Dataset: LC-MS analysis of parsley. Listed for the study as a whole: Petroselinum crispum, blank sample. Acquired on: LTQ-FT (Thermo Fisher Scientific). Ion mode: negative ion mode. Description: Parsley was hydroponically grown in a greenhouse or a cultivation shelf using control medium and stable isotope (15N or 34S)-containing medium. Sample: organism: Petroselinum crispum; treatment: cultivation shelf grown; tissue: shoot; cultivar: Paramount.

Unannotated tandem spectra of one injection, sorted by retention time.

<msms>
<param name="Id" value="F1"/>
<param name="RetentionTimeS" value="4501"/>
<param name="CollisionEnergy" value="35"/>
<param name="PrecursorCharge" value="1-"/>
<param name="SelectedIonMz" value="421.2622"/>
<productMz>177.1560 201.0041 213.1904 219.2544 227.0425 252.0685 258.9949 301.3028 309.2733 324.9858 331.1672 336.9014 337.7108 343.3712 349.0448 352.9901 357.3196 359.3640 360.2399 361.1468 375.0410 377.0273 378.2072 385.1693 387.4214 388.3468 402.9386</productMz>
<h>11 4 5 4 4 5 5 14 9 8 21 21 4 16 5 15 54 28 5 5 100 13 22 12 6 9 22</h>
</msms>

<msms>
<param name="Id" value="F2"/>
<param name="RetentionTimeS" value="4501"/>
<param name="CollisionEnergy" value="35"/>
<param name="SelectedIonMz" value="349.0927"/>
<productMz>201.0661 276.0172 302.3134 303.1558 305.1110 313.8083 330.6977 331.3486</productMz>
<h>100 6 5 11 19 6 7 15</h>
</msms>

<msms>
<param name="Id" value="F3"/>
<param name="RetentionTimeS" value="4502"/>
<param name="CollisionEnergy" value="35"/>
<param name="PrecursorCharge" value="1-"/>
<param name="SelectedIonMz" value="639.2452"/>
<productMz>563.3803 564.3503 595.3045 596.4138 607.3933 608.4073</productMz>
<h>33 100 28 60 44 96</h>
</msms>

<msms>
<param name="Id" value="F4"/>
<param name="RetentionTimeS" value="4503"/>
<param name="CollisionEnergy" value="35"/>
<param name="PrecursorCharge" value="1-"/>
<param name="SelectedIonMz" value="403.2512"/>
<productMz>151.1002 201.1049 227.1473 233.1432 257.0050 283.2091 287.1768 303.0447 339.3100 341.2675 354.9518 357.2383 359.1300 367.2819 369.2022 385.2247</productMz>
<h>6 7 4 6 6 9 4 5 99 7 4 100 10 5 8 38</h>
</msms>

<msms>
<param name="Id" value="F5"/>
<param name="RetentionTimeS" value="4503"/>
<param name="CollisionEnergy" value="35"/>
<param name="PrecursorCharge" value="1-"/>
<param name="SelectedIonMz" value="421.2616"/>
<productMz>171.1243 206.9510 229.1656 240.9872 249.1815 325.3828 329.3010 337.0319 339.3257 341.4135 344.2477 357.3212 370.2642 373.1946 375.0467 376.7176 385.0345 390.6608 392.0585 393.2042 394.0160 403.2765 404.2943 405.3914 414.9765</productMz>
<h>7 9 8 8 9 52 11 6 49 20 31 100 9 9 54 22 23 5 5 9 5 29 6 9 5</h>
</msms>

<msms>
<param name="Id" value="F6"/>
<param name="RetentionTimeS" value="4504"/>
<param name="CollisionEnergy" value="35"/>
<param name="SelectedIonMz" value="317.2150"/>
<productMz>289.1901 299.2505</productMz>
<h>12 100</h>
</msms>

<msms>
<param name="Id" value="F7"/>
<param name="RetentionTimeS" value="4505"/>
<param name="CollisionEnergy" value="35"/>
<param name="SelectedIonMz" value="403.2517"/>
<productMz>219.0964 236.9855 293.2985 309.2806 318.9683 321.3141 339.3086 346.0577 357.1661 358.2203 359.1032 375.0652 385.3050 387.3855</productMz>
<h>4 4 5 6 9 5 80 7 100 4 20 9 51 7</h>
</msms>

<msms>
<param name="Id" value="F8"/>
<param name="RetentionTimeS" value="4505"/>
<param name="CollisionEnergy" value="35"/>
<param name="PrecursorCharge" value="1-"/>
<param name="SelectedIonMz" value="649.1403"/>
<productMz>229.1091 255.2929 288.2535 289.1198 320.1253 365.0813 393.1742 399.8015 446.5210 447.5396 453.3079 469.3028 498.3509 563.4904 585.5676 603.0327 603.9630 605.0191 606.2087 613.5231 616.7570 621.6273 630.2574 631.3937 632.2309</productMz>
<h>5 5 5 9 6 6 4 6 12 5 6 8 7 6 10 21 36 12 100 11 7 8 5 26 13</h>
</msms>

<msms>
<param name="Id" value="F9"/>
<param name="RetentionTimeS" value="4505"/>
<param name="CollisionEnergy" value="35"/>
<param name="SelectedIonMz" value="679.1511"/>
<productMz>603.4482 623.4840 624.5509 635.2544 641.3292 647.3092 661.3120 669.2371</productMz>
<h>6 10 12 100 9 5 4 4</h>
</msms>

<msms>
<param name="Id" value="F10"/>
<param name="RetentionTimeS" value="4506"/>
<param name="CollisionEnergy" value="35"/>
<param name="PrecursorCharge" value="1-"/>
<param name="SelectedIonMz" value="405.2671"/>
<productMz>310.9701 329.2315 343.3832 360.6583 361.3588 389.3933</productMz>
<h>17 6 13 6 14 100</h>
</msms>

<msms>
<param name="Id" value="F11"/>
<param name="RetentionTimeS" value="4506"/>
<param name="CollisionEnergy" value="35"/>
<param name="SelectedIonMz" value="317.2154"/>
<productMz>289.1597 299.2379</productMz>
<h>14 100</h>
</msms>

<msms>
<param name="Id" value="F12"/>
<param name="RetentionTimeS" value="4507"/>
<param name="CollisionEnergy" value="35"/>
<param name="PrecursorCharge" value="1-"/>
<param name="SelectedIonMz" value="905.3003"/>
<productMz>875.3663 887.2208</productMz>
<h>36 100</h>
</msms>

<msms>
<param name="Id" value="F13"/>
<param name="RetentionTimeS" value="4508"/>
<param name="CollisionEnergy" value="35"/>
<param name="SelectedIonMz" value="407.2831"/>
<productMz>310.9552 343.2957 360.7259 361.3392 389.3663</productMz>
<h>19 13 5 20 100</h>
</msms>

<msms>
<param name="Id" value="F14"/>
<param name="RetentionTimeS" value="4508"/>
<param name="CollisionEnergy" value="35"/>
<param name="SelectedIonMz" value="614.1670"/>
<productMz>231.1606 249.3129 252.9622 255.0060 283.2946 291.2250 293.3303 303.3524 317.0356 344.4066 345.9898 389.4166 431.3236 434.1878 435.3024 438.3655 450.2513 458.6932 475.2256 489.4210 525.2974 530.3015 538.1995 552.0500 555.2081 556.8018 568.3051 569.3470 570.5054 576.5446 577.5935 595.1727 596.6554</productMz>
<h>4 16 5 4 6 11 6 18 6 10 16 12 35 9 19 27 16 9 32 10 6 11 11 10 14 32 12 54 78 10 15 100 52</h>
</msms>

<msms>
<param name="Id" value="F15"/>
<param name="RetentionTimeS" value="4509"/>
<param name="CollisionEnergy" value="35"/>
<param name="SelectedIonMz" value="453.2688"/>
<productMz>407.3583 435.1758</productMz>
<h>100 7</h>
</msms>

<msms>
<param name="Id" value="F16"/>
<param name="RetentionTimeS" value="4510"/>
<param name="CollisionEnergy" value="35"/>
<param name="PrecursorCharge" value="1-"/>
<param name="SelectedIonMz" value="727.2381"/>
<productMz>341.3945 353.3167 357.2282 371.1750 395.2366 417.2216 457.4288 471.5195 489.3665 501.3021 515.3517 519.2114 533.2416 537.2922 551.3578 680.1069 681.1750 683.4223 709.2529</productMz>
<h>10 10 4 17 10 4 6 5 5 100 10 17 13 13 92 6 5 12 22</h>
</msms>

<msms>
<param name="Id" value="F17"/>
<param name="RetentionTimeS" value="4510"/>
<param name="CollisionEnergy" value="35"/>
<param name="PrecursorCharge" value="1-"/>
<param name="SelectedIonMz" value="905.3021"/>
<productMz>711.1987 875.2961 887.1888</productMz>
<h>7 50 100</h>
</msms>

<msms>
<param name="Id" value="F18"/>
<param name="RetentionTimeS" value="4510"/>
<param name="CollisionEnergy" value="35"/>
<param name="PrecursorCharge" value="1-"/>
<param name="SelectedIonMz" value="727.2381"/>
<productMz>311.0928 312.3499 340.0993 341.1703 351.3923 353.0925 355.0953 369.2568 371.1583 395.2047 409.3027 457.2751 489.3696 501.2029 502.2582 503.1683 515.2557 516.2678 519.3600 533.3605 537.2977 538.3675 551.3031 552.2244 643.3317 682.6413 683.3526 709.3512</productMz>
<h>7 5 5 9 5 17 4 5 24 15 4 6 8 100 21 4 6 5 21 14 16 4 68 29 4 5 13 20</h>
</msms>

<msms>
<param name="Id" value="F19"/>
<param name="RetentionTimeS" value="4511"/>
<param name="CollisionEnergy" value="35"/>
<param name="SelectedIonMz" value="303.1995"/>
<productMz>275.0688 285.2426</productMz>
<h>8 100</h>
</msms>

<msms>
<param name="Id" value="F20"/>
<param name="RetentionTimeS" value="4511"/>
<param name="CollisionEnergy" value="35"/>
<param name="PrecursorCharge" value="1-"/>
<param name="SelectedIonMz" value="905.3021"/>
<productMz>668.0726 676.4366 770.0812 804.3407 858.9920 875.2566 876.2785 887.3941 888.4008</productMz>
<h>6 5 6 4 6 30 32 76 100</h>
</msms>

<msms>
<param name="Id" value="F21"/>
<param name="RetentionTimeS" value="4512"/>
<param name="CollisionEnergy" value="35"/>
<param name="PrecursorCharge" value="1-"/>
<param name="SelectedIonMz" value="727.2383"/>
<productMz>295.2675 297.0714 309.1663 311.1855 341.1950 353.2183 357.1815 371.2395 395.2275 409.2181 457.2980 489.2427 501.2970 515.1105 519.3338 533.2413 537.3503 551.2806 683.2172 709.1570</productMz>
<h>7 6 5 5 9 10 4 12 19 5 5 6 100 11 15 18 15 94 10 12</h>
</msms>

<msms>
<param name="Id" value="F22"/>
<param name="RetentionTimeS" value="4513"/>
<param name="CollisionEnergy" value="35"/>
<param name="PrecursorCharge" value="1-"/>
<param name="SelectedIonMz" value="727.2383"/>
<productMz>297.2056 339.3497 340.2719 341.3195 353.2398 371.2841 372.2964 395.1771 409.2283 457.2743 489.3619 501.2667 502.2491 515.1455 519.2962 520.3549 533.1931 534.2653 537.3306 551.2983 552.3630 683.3622 709.2966 710.2774</productMz>
<h>6 5 5 12 13 14 5 14 4 7 7 99 23 6 29 7 16 6 12 100 24 7 13 6</h>
</msms>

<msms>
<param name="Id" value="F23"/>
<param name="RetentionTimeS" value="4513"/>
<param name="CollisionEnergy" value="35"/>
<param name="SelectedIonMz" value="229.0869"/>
<productMz>173.9852</productMz>
<h>100</h>
</msms>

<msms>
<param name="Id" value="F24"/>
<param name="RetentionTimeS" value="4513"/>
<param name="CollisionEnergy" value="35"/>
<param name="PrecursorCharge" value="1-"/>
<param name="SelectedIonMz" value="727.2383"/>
<productMz>297.0117 324.0496 340.1912 341.3139 353.1896 354.2972 369.1388 370.1488 372.2884 395.1746 396.3889 417.1042 460.7510 490.0209 501.1716 502.2794 503.2249 515.5702 516.2852 517.2953 519.3008 520.3140 534.3801 538.2086 551.3059 552.2585 553.3486 606.3984 644.1596 682.5934 683.4286 684.3906 685.5635 696.2908 710.2928 711.4183</productMz>
<h>5 5 8 16 22 13 7 4 10 6 13 5 4 7 63 100 27 9 10 4 8 12 18 27 35 79 30 5 9 7 9 8 5 5 29 18</h>
</msms>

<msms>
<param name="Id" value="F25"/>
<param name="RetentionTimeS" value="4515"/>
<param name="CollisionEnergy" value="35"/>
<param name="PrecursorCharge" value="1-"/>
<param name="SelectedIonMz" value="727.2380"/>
<productMz>279.1448 296.2332 340.2352 341.2234 342.1989 353.2537 354.2155 355.1748 371.0930 372.3058 395.1714 396.2538 410.4807 416.4071 458.2445 461.3063 501.1886 502.2657 503.3209 504.3325 516.3030 519.2848 520.2670 521.3301 534.3320 535.2097 537.2838 538.3311 551.2460 552.2675 553.4029 683.6921 684.4603 685.3527 710.2615 711.2763</productMz>
<h>5 7 5 14 8 14 11 6 6 6 10 17 5 4 6 5 47 96 16 5 11 9 19 6 10 5 4 15 42 100 26 6 11 5 16 6</h>
</msms>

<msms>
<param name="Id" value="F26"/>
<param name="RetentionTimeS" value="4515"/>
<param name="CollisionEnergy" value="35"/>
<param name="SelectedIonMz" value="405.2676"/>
<productMz>336.9089 341.3859 359.1959 369.2345 387.3375</productMz>
<h>5 19 100 5 23</h>
</msms>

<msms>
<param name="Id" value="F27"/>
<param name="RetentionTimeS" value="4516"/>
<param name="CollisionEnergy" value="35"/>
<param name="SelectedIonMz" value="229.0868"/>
<productMz>173.9841</productMz>
<h>100</h>
</msms>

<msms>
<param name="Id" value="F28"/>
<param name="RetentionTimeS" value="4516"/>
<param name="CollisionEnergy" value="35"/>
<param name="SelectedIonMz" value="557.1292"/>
<productMz>513.2090 542.4745</productMz>
<h>100 4</h>
</msms>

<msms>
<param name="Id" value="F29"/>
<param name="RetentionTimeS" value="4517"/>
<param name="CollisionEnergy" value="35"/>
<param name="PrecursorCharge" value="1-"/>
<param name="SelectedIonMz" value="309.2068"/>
<productMz>171.1319 293.1498</productMz>
<h>5 100</h>
</msms>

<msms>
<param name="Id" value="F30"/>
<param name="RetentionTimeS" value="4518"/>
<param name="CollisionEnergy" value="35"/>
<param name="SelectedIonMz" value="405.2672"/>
<productMz>341.4122 359.3034 387.4032</productMz>
<h>26 100 13</h>
</msms>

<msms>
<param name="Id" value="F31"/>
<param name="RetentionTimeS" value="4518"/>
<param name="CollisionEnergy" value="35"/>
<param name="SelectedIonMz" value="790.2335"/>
<productMz>254.8876 286.0968 292.3093 362.1289 413.5073 435.3792 455.1837 458.1280 459.2042 465.9971 471.1940 477.5452 495.0077 497.5148 553.4307 575.5293 582.9235 597.9992 601.9335 619.6232 620.3478 668.8083 675.3705 693.7441 711.3465 713.7888 714.5947 717.4579 727.2903 743.7373 751.3442 758.3421 771.5849 772.5466</productMz>
<h>15 9 7 27 22 18 9 97 56 5 25 5 8 6 10 30 14 5 4 19 28 10 13 26 4 5 13 24 44 100 7 17 90 31</h>
</msms>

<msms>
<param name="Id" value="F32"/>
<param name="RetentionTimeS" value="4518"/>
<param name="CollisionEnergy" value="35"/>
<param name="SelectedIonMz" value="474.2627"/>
<productMz>277.3210 428.2257 456.1227</productMz>
<h>100 4 5</h>
</msms>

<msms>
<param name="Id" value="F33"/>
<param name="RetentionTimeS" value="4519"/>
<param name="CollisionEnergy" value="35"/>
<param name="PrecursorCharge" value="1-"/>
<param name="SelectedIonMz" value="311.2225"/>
<productMz>171.1522 292.1954 293.3321</productMz>
<h>6 5 100</h>
</msms>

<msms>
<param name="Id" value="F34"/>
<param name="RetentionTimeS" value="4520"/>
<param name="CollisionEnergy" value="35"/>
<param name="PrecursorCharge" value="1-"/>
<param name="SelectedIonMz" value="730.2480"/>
<productMz>297.2629 311.1537 313.3015 341.2317 353.1694 355.0527 397.2126 398.0904 410.3435 417.0676 421.8766 451.8975 458.2282 471.1586 492.1626 497.3176 501.1617 502.2305 503.2279 504.4135 521.3083 522.4059 525.2000 534.6481 540.4241 552.2314 553.2707 554.3416 646.1381 658.1140 667.3264 683.6375 684.5707 686.0474 711.7032 712.4031</productMz>
<h>17 10 13 23 27 12 14 19 10 16 12 11 17 13 18 10 10 29 98 93 20 25 13 18 13 37 100 97 20 11 11 28 25 49 24 56</h>
</msms>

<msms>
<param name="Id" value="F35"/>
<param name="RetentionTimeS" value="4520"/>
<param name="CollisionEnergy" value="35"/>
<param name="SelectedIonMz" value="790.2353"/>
<productMz>250.1148 277.2071 288.3450 309.2434 319.1334 346.3640 362.3445 395.1180 431.3857 445.7924 457.1965 458.0717 459.2311 460.3890 461.1647 463.4422 477.1787 479.1995 497.3793 502.3698 522.2757 528.4601 541.4685 552.5468 593.8441 676.5674 692.7210 704.3421 705.7691 710.6199 727.4196 744.6358 745.4294 746.7870 753.0115 773.0879</productMz>
<h>15 24 11 25 20 11 15 7 12 9 42 41 100 21 23 17 5 9 32 10 5 8 7 27 5 10 14 19 4 9 75 17 21 19 32 14</h>
</msms>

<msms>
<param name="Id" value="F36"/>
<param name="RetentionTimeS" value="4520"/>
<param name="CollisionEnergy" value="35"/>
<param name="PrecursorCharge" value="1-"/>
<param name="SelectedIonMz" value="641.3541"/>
<productMz>211.1764 212.1027 388.2862 528.7912 566.1823 596.3998 610.2780 623.6777 624.5296</productMz>
<h>9 6 9 6 4 4 5 17 100</h>
</msms>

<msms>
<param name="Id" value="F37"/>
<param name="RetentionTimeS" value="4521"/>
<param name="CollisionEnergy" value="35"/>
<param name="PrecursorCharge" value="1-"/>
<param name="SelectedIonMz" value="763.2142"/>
<productMz>319.9738 409.0639 431.2137 465.5334 479.5333 512.2591 516.3927 554.0821 565.3339 566.0626 569.4784 571.5403 578.6413 595.4324 613.2786 614.0074 631.4808 687.3972 690.6819 709.5609 717.3731 727.1130 734.9614 745.0273</productMz>
<h>10 4 7 12 11 8 19 8 12 16 100 4 15 4 73 12 9 7 7 21 5 8 5 26</h>
</msms>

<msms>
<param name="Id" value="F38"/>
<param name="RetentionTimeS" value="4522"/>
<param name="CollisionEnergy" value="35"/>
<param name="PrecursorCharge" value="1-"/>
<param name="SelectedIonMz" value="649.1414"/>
<productMz>254.1374 269.8972 277.2840 325.2301 337.3065 343.3489 421.2193 447.5264 448.4147 461.6827 480.4379 565.2673 571.0877 575.1058 578.3285 586.7137 602.4011 605.2480 612.4190 613.2723 617.7370 631.6198</productMz>
<h>9 8 7 8 8 6 8 17 6 11 10 4 17 11 7 17 7 100 17 26 47 19</h>
</msms>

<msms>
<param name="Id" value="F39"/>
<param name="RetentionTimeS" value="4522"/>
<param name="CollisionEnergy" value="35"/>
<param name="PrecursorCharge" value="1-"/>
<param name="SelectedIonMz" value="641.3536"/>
<productMz>597.2161 623.4062</productMz>
<h>5 100</h>
</msms>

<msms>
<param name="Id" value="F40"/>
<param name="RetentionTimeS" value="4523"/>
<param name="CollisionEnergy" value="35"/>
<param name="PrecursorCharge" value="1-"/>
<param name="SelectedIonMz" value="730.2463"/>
<productMz>251.0749 264.8204 298.2050 328.2548 342.0847 343.2536 353.8472 355.3398 356.1281 373.2361 397.2835 471.0129 478.2991 492.4747 501.9150 502.5842 503.4705 504.3339 515.3508 520.4100 521.2679 522.2886 534.4401 535.1252 551.2861 552.2455 553.2958 554.3881 570.7170 635.3755 684.7406 686.3814 694.2802 711.5396 712.1667 715.4720</productMz>
<h>7 7 7 7 20 19 25 13 11 7 7 15 10 6 28 25 49 31 11 7 9 7 11 10 16 26 83 100 8 11 15 9 8 8 22 7</h>
</msms>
